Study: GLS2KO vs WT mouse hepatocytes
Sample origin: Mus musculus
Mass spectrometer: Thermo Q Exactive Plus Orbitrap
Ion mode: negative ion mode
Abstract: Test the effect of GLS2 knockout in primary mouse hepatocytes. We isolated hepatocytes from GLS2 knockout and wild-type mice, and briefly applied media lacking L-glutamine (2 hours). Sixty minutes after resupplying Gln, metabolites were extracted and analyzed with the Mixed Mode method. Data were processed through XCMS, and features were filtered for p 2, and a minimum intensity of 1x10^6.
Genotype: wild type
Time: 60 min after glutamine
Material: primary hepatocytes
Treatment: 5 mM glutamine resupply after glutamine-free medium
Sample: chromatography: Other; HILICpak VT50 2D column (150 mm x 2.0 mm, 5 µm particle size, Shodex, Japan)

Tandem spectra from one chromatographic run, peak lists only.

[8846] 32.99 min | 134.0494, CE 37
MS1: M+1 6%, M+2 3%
Abundant (over 30%)	107.0365	134.0476
Low abundance (up to 10%)	68.0231	77.9032	92.0254

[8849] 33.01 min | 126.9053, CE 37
Abundant (over 30%)	126.9054

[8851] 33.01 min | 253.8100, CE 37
Abundant (over 30%)	126.9056	253.8105
Low abundance (up to 10%)	71.5737	75.4018	88.1683	109.3848	112.3473	168.0248

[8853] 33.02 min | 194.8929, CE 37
Abundant (over 30%)	126.9055

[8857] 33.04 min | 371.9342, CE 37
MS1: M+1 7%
Abundant (over 30%)	126.9055

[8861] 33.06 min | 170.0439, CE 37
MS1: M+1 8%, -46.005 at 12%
Abundant (over 30%)	102.0563
Low abundance (up to 10%)	55.4716	57.5010	59.1859	71.1629	72.3116	72.4210	125.4579

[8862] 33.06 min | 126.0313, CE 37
Abundant (over 30%)	53.2915	59.3668	72.3733	83.7498	98.0464	108.0875

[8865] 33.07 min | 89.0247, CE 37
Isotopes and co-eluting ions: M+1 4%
Abundant (over 30%)	72.0754	89.0248
Less abundant (10 to 30%)	63.2583	67.4693	68.4344	75.2230

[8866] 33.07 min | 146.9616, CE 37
Abundant (over 30%)	93.8790	96.9324	103.8831

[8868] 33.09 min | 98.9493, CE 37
Abundant (over 30%)	98.9494
Low abundance (up to 10%)	72.5498	82.9545

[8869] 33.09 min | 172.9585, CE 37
Abundant (over 30%)	75.0090	154.9479
Low abundance (up to 10%)	72.0219	172.9585

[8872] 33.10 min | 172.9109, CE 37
Abundant (over 30%)	75.0090	154.9480
Low abundance (up to 10%)	72.9937

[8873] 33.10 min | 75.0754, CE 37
Abundant (over 30%)	72.9933
Less abundant (10 to 30%)	71.1889

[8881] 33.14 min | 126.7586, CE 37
Abundant (over 30%)	126.9055

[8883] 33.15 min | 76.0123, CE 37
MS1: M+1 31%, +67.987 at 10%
Abundant (over 30%)	76.0125
Less abundant (10 to 30%)	72.5602	74.3207

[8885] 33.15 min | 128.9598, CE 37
Abundant (over 30%)	53.9593	65.8369	70.0866	105.9118	126.2552

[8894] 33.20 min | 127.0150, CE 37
Abundant (over 30%)	126.9054

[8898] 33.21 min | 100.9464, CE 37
Abundant (over 30%)	100.9464
Less abundant (10 to 30%)	70.9593
Low abundance (up to 10%)	70.9551	84.9518

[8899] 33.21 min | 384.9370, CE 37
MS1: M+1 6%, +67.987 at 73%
Abundant (over 30%)	112.9860
Less abundant (10 to 30%)	68.6693	347.5653
Low abundance (up to 10%)	52.3170	84.2095	111.7103

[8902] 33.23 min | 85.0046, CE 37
Abundant (over 30%)	69.0786	73.0123	83.2083	85.0045

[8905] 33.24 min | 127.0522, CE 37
Abundant (over 30%)	126.9054

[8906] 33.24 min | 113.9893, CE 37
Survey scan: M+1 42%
Abundant (over 30%)	72.4028	73.7583	89.7115

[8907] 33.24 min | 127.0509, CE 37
Abundant (over 30%)	126.9054
Low abundance (up to 10%)	127.0491

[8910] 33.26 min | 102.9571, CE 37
Abundant (over 30%)	51.7086	58.5023	59.0138	61.7635	77.7936

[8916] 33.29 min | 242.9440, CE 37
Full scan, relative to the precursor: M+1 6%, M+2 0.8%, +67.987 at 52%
Abundant (over 30%)	146.9616	174.9567
Less abundant (10 to 30%)	118.9666

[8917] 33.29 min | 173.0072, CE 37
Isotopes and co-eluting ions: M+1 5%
Abundant (over 30%)	75.0090	154.9479
Low abundance (up to 10%)	76.9704

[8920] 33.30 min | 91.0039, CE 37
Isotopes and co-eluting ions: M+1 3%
Abundant (over 30%)	61.6335	63.6747	72.5656	87.5207

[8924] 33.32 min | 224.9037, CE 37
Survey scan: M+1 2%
Abundant (over 30%)	126.9054

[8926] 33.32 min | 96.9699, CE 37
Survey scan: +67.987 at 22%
Abundant (over 30%)	78.9594
Less abundant (10 to 30%)	89.9512
Low abundance (up to 10%)	51.8967	92.9154

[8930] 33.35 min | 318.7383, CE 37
Abundant (over 30%)	318.7384
Less abundant (10 to 30%)	126.9054
Low abundance (up to 10%)	50.0730	60.3663	67.3221	71.2309	84.6968	106.1986	120.2283	155.3374	162.7818	287.4041

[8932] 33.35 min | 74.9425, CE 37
Abundant (over 30%)	72.9933

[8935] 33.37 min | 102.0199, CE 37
Abundant (over 30%)	70.9385	102.0197

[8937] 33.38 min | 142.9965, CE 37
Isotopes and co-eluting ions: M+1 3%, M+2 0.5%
Abundant (over 30%)	75.0089
Less abundant (10 to 30%)	72.1163
Low abundance (up to 10%)	51.7813	61.4813	67.2109	76.3902	126.4356

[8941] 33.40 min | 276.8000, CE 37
Abundant (over 30%)	126.9054	276.8001

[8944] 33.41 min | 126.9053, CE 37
Abundant (over 30%)	126.9054

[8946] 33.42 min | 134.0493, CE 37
Abundant (over 30%)	134.0477
Less abundant (10 to 30%)	107.0367
Low abundance (up to 10%)	65.8399	80.8418	92.0256	94.7702

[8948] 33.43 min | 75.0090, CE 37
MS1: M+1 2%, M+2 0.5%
Abundant (over 30%)	75.0090
Low abundance (up to 10%)	72.9934

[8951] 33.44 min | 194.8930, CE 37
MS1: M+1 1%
Abundant (over 30%)	126.9054
Low abundance (up to 10%)	194.8929

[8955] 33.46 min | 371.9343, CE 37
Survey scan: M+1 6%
Abundant (over 30%)	126.9054
Low abundance (up to 10%)	72.4228	104.3548	115.8456	116.4215	143.2403	351.5342

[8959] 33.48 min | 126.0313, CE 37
Abundant (over 30%)	73.7930	93.3542	107.5430	112.3533

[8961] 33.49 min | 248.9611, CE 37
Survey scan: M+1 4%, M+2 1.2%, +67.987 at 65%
Abundant (over 30%)	112.9858
Less abundant (10 to 30%)	98.9495
Low abundance (up to 10%)	61.6252	76.4816	77.1418	95.2366	98.0341

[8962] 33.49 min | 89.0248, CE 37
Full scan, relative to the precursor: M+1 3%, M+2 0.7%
Abundant (over 30%)	68.0631	72.6013	89.0247

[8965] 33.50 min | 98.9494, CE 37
Abundant (over 30%)	98.9493
Low abundance (up to 10%)	72.5496	82.9545

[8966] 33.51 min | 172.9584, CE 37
Abundant (over 30%)	75.0090	154.9478
Less abundant (10 to 30%)	172.9585

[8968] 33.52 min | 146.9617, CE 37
Abundant (over 30%)	55.6717	62.1304	72.4046	74.1260	78.5198	78.6116

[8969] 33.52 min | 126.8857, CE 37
Abundant (over 30%)	126.9054

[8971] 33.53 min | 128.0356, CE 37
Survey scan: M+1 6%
Abundant (over 30%)	128.0356
Low abundance (up to 10%)	54.7602	56.7111	58.2844	62.5686

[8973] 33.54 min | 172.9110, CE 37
Abundant (over 30%)	75.0089	154.9478

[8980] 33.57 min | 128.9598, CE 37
Abundant (over 30%)	51.2671	84.5239	97.7194	116.9605

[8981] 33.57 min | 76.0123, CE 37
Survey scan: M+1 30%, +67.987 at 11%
Abundant (over 30%)	76.0124
Less abundant (10 to 30%)	53.8756	56.3413

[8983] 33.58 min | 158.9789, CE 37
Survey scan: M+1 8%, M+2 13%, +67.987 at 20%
Abundant (over 30%)	102.9891	130.9842
Less abundant (10 to 30%)	55.0344	102.8744

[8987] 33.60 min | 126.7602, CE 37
Abundant (over 30%)	126.9054

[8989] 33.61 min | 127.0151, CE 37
Abundant (over 30%)	126.9054

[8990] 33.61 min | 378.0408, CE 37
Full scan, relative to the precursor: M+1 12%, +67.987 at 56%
Abundant (over 30%)	112.9859	170.0441
Less abundant (10 to 30%)	92.1195	102.0567

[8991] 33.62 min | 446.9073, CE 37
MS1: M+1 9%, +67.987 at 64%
Abundant (over 30%)	146.9614	174.9566	242.9446
Less abundant (10 to 30%)	74.4791	197.7155	262.6320

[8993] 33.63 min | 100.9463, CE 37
Abundant (over 30%)	100.9464
Less abundant (10 to 30%)	70.9578
Low abundance (up to 10%)	61.5922	80.4745	84.9512

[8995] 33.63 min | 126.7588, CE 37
Abundant (over 30%)	126.9054
Low abundance (up to 10%)	127.0499

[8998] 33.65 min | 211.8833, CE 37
Abundant (over 30%)	126.9053
Low abundance (up to 10%)	106.6026	180.4413

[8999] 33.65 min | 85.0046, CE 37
Abundant (over 30%)	65.1432	73.3758	81.4188	85.0042

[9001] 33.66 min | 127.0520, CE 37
Abundant (over 30%)	126.9055
